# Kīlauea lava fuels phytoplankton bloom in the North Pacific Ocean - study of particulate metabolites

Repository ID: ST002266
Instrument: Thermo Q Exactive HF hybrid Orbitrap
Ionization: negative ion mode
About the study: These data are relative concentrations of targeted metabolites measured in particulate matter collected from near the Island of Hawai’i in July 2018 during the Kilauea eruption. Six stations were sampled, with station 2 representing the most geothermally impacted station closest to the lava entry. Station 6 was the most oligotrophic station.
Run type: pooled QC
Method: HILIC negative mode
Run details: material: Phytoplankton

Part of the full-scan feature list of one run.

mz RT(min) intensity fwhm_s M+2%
325.185 6.61 6.5e4 7 -
227.711 6.62 1.3e5 44 -
60.974 6.62 9.4e4 19 -
61.010 6.64 1.0e5 8 -
226.108 6.64 8.2e4 17 -
152.001 6.64 7.7e4 12 -
61.002 6.66 3.1e5 9 -
109.040 6.66 2.8e5 10 -
60.974 6.66 1.2e5 10 -
135.030 6.67 1.9e5 19 -
313.931 6.69 7.4e4 9 -
206.047 6.69 6.1e4 6 -
117.055 6.69 5.7e4 8 -
138.019 6.72 9.6e4 31 -
129.091 6.72 7.4e4 9 -
140.985 6.73 2.1e5 22 -
156.996 6.75 6.6e4 9 -
161.045 6.76 4.3e4 14 -
140.071 6.78 6.8e4 14 -
116.949 6.78 5.4e4 7 -
140.965 6.79 6.8e4 19 -
239.113 6.81 5.8e4 18 -
238.108 6.82 8.1e4 9 -
101.023 6.84 6.4e4 29 -
60.957 6.86 1.5e5 11 -
96.969 6.86 6.3e4 18 -
61.009 6.87 9.8e4 22 -
64.000 6.87 9.0e4 21 -
311.169 6.87 7.4e4 23 -
338.910 6.87 6.6e4 7 -
170.082 6.89 6.6e4 21 -
152.001 6.90 7.9e4 16 -
107.035 6.93 1.5e5 15 -
428.837 6.93 6.2e4 25 -
157.012 6.95 7.3e4 10 -
88.003 6.95 6.2e4 9 -
215.129 6.95 5.1e4 6 -
130.086 6.96 1.8e5 18 -
174.962 6.96 5.5e4 6 -
283.130 6.98 8.2e4 20 -
206.046 6.98 7.0e4 4 -
156.943 6.99 1.9e5 20 -
109.040 6.99 1.2e5 15 -
194.940 6.99 8.5e4 19 -
366.036 6.99 8.2e4 6 -
61.017 7.01 1.3e5 6 -
265.148 7.01 1.3e5 15 -
148.112 7.01 6.3e4 28 -
196.903 7.01 5.8e4 6 -
60.974 7.02 9.6e4 10 -
288.910 7.02 5.8e4 6 -
116.949 7.02 5.4e4 14 -
167.053 7.04 6.2e4 5 -
192.911 7.04 6.1e4 7 -
210.932 7.06 1.8e5 23 -
338.910 7.06 6.0e4 11 -
140.071 7.07 1.0e5 73 -
311.169 7.07 9.7e4 15 -
313.931 7.07 5.8e4 12 -
61.006 7.09 8.5e4 11 -
233.924 7.09 8.5e4 18 -
115.039 7.09 6.9e4 6 -
156.066 7.09 6.5e4 8 -
155.946 7.10 2.3e5 48 -
325.185 7.10 6.4e4 10 -
426.839 7.12 1.1e5 31 -
102.988 7.13 7.9e4 37 -
252.885 7.13 6.8e4 11 -
146.024 7.13 5.3e4 8 -
174.962 7.15 7.9e4 10 -
161.045 7.16 8.5e4 11 -
293.892 7.16 6.8e4 11 -
60.966 7.18 1.3e5 7 -
215.128 7.18 7.7e4 6 -
152.970 7.18 5.9e4 7 -
239.113 7.18 4.9e4 6 -
310.902 7.19 1.9e5 19 -
60.974 7.19 1.1e5 17 -
473.283 7.19 9.9e4 18 -
180.052 7.21 7.5e4 8 -
254.882 7.23 6.6e4 4 -
212.937 7.24 1.1e5 172 -
119.034 7.24 7.6e4 16 -
134.981 7.26 7.3e4 9 -
174.954 7.27 2.6e5 71 -
72.992 7.29 9.7e4 42 -
377.142 7.29 9.7e4 8 -
137.027 7.29 9.0e4 29 -
140.965 7.29 8.1e4 22 -
61.027 7.30 2.0e5 11 -
227.710 7.30 1.3e5 11 -
98.024 7.30 1.1e5 10 -
132.056 7.30 1.0e5 11 -
95.024 7.30 9.5e4 8 -
157.007 7.30 9.3e4 6 -
91.029 7.30 7.6e4 9 -
92.049 7.32 2.9e5 26 -
73.028 7.32 2.2e5 33 -
60.957 7.32 2.1e5 5 -
298.957 7.32 2.0e5 9 -
61.036 7.32 2.0e5 40 -
125.899 7.32 1.8e5 11 -
92.024 7.32 1.3e5 4 -
376.935 7.32 1.2e5 10 -
109.040 7.33 1.4e5 10 -
125.990 7.33 1.3e5 7 -
95.983 7.35 2.2e5 10 -
128.993 7.35 1.6e5 10 -
61.009 7.35 1.4e5 52 -
60.974 7.35 1.1e5 16 -
157.011 7.35 1.1e5 6 -
91.021 7.36 2.5e5 10 -
117.040 7.38 9.7e4 31 -
117.018 7.38 7.0e4 9 -
242.103 7.38 7.0e4 7 -
141.000 7.39 2.8e5 18 -
131.083 7.39 1.8e5 14 -
178.072 7.39 1.8e5 15 -
283.638 7.39 1.5e5 63 -
310.902 7.39 7.7e4 5 -
60.947 7.41 2.3e5 45 -
61.027 7.41 2.3e5 16 -
96.984 7.41 1.7e5 57 -
302.001 7.41 1.4e5 11 -
138.019 7.41 1.2e5 58 -
116.949 7.41 9.8e4 11 -
99.925 7.42 8.4e4 10 -
116.071 7.44 2.5e5 16 -
148.112 7.44 1.0e5 37 -
283.629 7.46 1.1e5 60 -
199.170 7.47 9.2e4 15 -
212.872 7.49 1.1e5 25 -
151.062 7.50 1.9e5 19 -
227.706 7.50 1.5e5 29 -
154.087 7.50 1.0e5 6 -
377.143 7.52 7.4e4 9 -
115.039 7.52 6.6e4 7 -
109.040 7.53 2.8e5 8 -
162.041 7.53 2.5e5 24 -
78.966 7.53 2.1e5 82 -
148.961 7.55 8.1e4 8 -
61.027 7.56 2.1e5 14 -
141.000 7.58 2.3e5 7 -
143.107 7.60 1.4e5 84 -
426.839 7.60 7.2e4 8 -
376.935 7.61 1.4e5 10 -
102.055 7.63 1.6e5 68 -
109.005 7.63 1.4e5 13 -
228.070 7.63 1.0e5 9 -
137.027 7.63 8.0e4 6 -
227.709 7.64 1.4e5 26 -
293.176 7.64 1.1e5 38 -
156.996 7.64 8.7e4 6 -
116.949 7.66 7.6e4 5 -
199.170 7.67 9.2e4 14 -
125.990 7.67 7.9e4 17 -
311.169 7.67 7.7e4 10 -
313.931 7.70 9.4e4 34 -
99.925 7.70 8.9e4 14 -
233.924 7.72 1.1e5 20 -
128.993 7.72 8.8e4 7 -
115.039 7.72 8.4e4 8 -
72.992 7.73 9.4e4 49 -
155.001 7.73 9.4e4 10 -
98.024 7.75 8.8e4 14 -
428.837 7.75 7.0e4 17 -
60.957 7.77 2.4e5 53 -
267.074 7.77 1.8e5 16 -
84.008 7.77 1.1e5 13 -
171.138 7.77 1.0e5 46 -
60.974 7.77 9.1e4 28 -
254.882 7.78 6.2e4 10 -
346.872 7.80 2.3e5 67 -
265.148 7.80 7.4e4 12 -
292.892 7.83 1.9e5 38 -
109.040 7.83 1.3e5 6 -
272.884 7.83 1.3e5 20 -
140.965 7.83 1.0e5 10 -
192.951 7.83 7.7e4 7 -
132.056 7.83 6.6e4 9 -
137.940 7.85 1.1e5 23 -
196.903 7.85 7.6e4 21 -
426.839 7.86 8.3e4 10 -
118.926 7.86 5.8e4 9 -
116.933 7.88 3.1e5 97 -
190.975 7.88 1.2e5 34 -
105.935 7.88 1.2e5 54 -
112.998 7.88 5.4e4 17 -
60.869 7.89 3.1e5 17 -
61.010 7.89 9.0e4 20 -
199.170 7.89 7.7e4 7 -
154.087 7.89 6.8e4 10 -
164.035 7.91 2.0e5 19 -
133.984 7.91 1.1e5 56 -
311.169 7.91 8.6e4 11 -
102.988 7.92 1.2e5 15 -
310.902 7.94 1.3e5 44 -
203.082 7.94 8.6e4 15 -
156.996 7.94 6.4e4 25 -
157.050 7.97 5.4e4 8 -
214.832 7.97 4.9e4 8 -
228.070 7.99 9.2e4 21 -
326.062 7.99 7.9e4 5 -
172.992 7.99 6.1e4 7 -
64.000 8.00 7.5e4 13 -
107.035 8.02 2.5e5 20 -
109.040 8.02 2.3e5 5 -
91.029 8.02 1.4e5 12 -
127.896 8.02 6.4e4 23 -
60.869 8.03 3.1e5 6 -
348.870 8.05 1.7e5 15 -
428.838 8.05 6.9e4 6 -
60.947 8.06 1.8e5 29 -
265.148 8.06 1.1e5 13 -
61.017 8.08 7.8e4 6 -
233.924 8.08 7.1e4 9 -
235.121 8.08 5.4e4 11 -
148.961 8.10 1.4e5 40 -
137.940 8.11 9.4e4 15 -
135.960 8.11 5.7e4 6 -
239.113 8.13 5.2e4 16 -
95.975 8.14 9.4e4 32 -
154.087 8.16 8.5e4 8 -
242.079 8.16 7.3e4 8 -
268.071 8.17 1.8e5 91 -
140.965 8.20 9.4e4 28 -
156.000 8.20 7.6e4 5 -
227.201 8.22 6.2e4 5 -
192.972 8.22 6.2e4 5 -
259.732 8.25 7.7e4 6 -
107.035 8.28 8.5e4 4 -
96.969 8.28 6.0e4 6 -
101.023 8.30 9.5e4 18 -
228.070 8.30 7.6e4 9 -
160.097 8.33 1.4e5 15 -
111.019 8.33 8.9e4 11 -
258.783 8.36 1.2e5 23 -
227.704 8.36 1.1e5 7 -
117.040 8.37 1.5e5 34 -
60.967 8.37 1.5e5 28 -
61.017 8.37 1.5e5 17 -
61.005 8.37 9.9e4 10 -
190.021 8.37 9.0e4 5 -
255.882 8.40 2.0e5 26 -
218.896 8.42 1.4e5 9 -
133.015 8.43 1.5e5 12 -
333.860 8.43 6.9e4 9 -
171.847 8.45 3.1e5 47 -
221.896 8.45 2.4e5 20 -
223.894 8.45 1.5e5 19 -
229.968 8.46 1.1e5 7 -
214.081 8.48 2.6e5 28 -
61.027 8.48 1.8e5 33 -
219.898 8.48 1.2e5 36 -
231.966 8.48 1.1e5 7 -
139.016 8.48 1.0e5 42 -
306.679 8.49 2.1e5 48 -
60.947 8.51 1.9e5 23 -
227.707 8.51 1.4e5 45 -
308.677 8.53 9.3e4 13 -
171.138 8.53 9.0e4 11 -
268.740 8.53 8.2e4 9 -
179.844 8.54 1.6e5 44 -
138.019 8.54 1.0e5 37 -
280.714 8.56 1.4e5 30 -
198.825 8.56 1.0e5 32 -
89.023 8.56 1.0e5 10 -
253.884 8.57 2.0e5 31 -
290.007 8.57 1.6e5 37 -
228.070 8.57 1.2e5 15 -
138.906 8.59 1.1e5 35 -
320.730 8.62 2.0e5 23 -
181.842 8.62 1.9e5 35 -
176.849 8.62 8.9e4 16 -
200.823 8.63 2.5e5 32 -
348.707 8.63 1.3e5 6 -
61.009 8.63 1.2e5 18 -
124.121 8.63 8.0e4 15 -
80.902 8.65 1.1e5 29 -
61.036 8.66 1.8e5 20 -
61.027 8.68 2.1e5 31 -
292.005 8.68 1.9e5 22 -
213.074 8.68 1.8e5 7 -
256.879 8.68 1.4e5 36 -
78.931 8.68 1.0e5 20 -
278.717 8.70 1.6e5 20 -
227.705 8.70 1.5e5 15 -
226.761 8.71 2.6e5 27 -
448.557 8.71 2.5e5 18 -
382.645 8.71 1.4e5 27 -
364.647 8.71 6.4e4 6 -
155.001 8.73 2.3e5 8 -
307.678 8.73 2.2e5 24 -
60.967 8.73 2.1e5 6 -
61.017 8.73 1.8e5 19 -
386.641 8.73 1.7e5 24 -
450.555 8.73 1.6e5 22 -
376.867 8.73 8.1e4 6 -
428.633 8.73 6.9e4 6 -
446.559 8.76 2.3e5 17 -
348.707 8.76 1.4e5 9 -
444.561 8.76 1.2e5 8 -
89.023 8.76 1.0e5 39 -
324.725 8.77 1.1e5 26 -
202.820 8.79 1.3e5 30 -
80.729 8.79 9.8e4 24 -
171.138 8.79 7.9e4 13 -
322.727 8.81 2.9e5 26 -
258.814 8.81 1.8e5 30 -
177.869 8.81 1.2e5 26 -
308.677 8.81 9.8e4 25 -
81.103 8.81 9.8e4 22 -
227.708 8.82 1.2e5 7 -
136.909 8.82 1.2e5 31 -
384.643 8.84 1.7e5 24 -
98.024 8.84 7.9e4 4 -
258.783 8.84 7.7e4 7 -
84.008 8.84 6.9e4 6 -
260.812 8.85 1.3e5 24 -
304.681 8.87 2.5e5 51 -
61.009 8.87 8.9e4 10 -
346.709 8.88 8.6e4 27 -
61.036 8.90 1.5e5 20 -
256.816 8.91 8.2e4 10 -
138.019 8.93 9.5e4 10 -
210.059 8.94 2.4e5 22 -
118.040 8.94 1.6e5 12 -
137.940 8.94 7.5e4 6 -
302.682 8.97 2.0e5 38 -
116.949 8.97 9.0e4 10 -
60.967 8.99 1.2e5 15 -
228.070 8.99 1.2e5 36 -
187.083 9.01 9.9e4 8 -
144.077 9.02 1.1e5 6 -
140.965 9.02 7.8e4 21 -
260.781 9.02 7.5e4 8 -
79.956 9.02 7.0e4 17 -
238.128 9.02 5.3e4 6 -
72.992 9.05 1.6e5 5 -
283.638 9.05 8.6e4 40 -
211.282 9.05 6.7e4 18 -
256.086 9.07 1.5e5 86 -
258.783 9.07 1.1e5 10 -
152.970 9.07 8.8e4 23 -
562.875 9.07 8.5e4 5 -
206.952 9.07 8.2e4 18 -
190.974 9.08 2.0e5 17 -
160.979 9.08 9.2e4 27 -
269.008 9.08 8.3e4 5 -
169.098 9.10 1.2e5 30 -
130.983 9.10 8.3e4 11 -
214.080 9.11 2.7e5 21 -
114.055 9.11 1.4e5 12 -
102.055 9.13 1.1e5 24 -
127.896 9.13 9.6e4 14 -
121.099 9.13 8.2e4 11 -
192.972 9.13 7.8e4 15 -
174.940 9.13 6.0e4 4 -
116.928 9.14 3.2e5 12 -
257.734 9.14 2.3e5 6 -
259.732 9.14 2.2e5 6 -
156.000 9.14 1.8e5 16 -
165.019 9.14 1.6e5 22 -
116.949 9.14 8.5e4 15 -
199.170 9.14 6.7e4 14 -
336.328 9.14 5.1e4 6 -
194.905 9.16 2.1e5 11 -
213.784 9.16 1.6e5 9 -
170.996 9.16 1.1e5 17 -
61.017 9.16 9.1e4 9 -
191.975 9.16 7.9e4 11 -
60.869 9.17 3.1e5 4 -
215.781 9.17 1.5e5 6 -
180.813 9.19 2.9e5 6 -
109.040 9.19 2.8e5 8 -
176.817 9.19 2.8e5 10 -
148.961 9.19 2.1e5 18 -
350.868 9.19 1.9e5 6 -
133.984 9.19 1.6e5 27 -
111.019 9.19 1.2e5 15 -
98.024 9.19 1.1e5 19 -
88.003 9.19 9.4e4 21 -
239.113 9.19 8.9e4 17 -
224.045 9.19 4.7e4 6 -
125.899 9.21 2.4e5 16 -
214.081 9.21 2.0e5 28 -
134.981 9.21 1.9e5 25 -
211.786 9.21 1.1e5 9 -
214.783 9.21 6.3e4 5 -
117.018 9.21 5.4e4 21 -
61.027 9.22 1.4e5 6 -
143.107 9.22 1.2e5 41 -
208.940 9.22 8.1e4 19 -
101.023 9.22 7.6e4 6 -
283.630 9.22 7.5e4 25 -
239.140 9.24 9.9e4 30 -
168.836 9.28 1.2e5 6 -
227.708 9.28 9.9e4 48 -
288.909 9.28 6.9e4 6 -
293.176 9.28 6.1e4 6 -
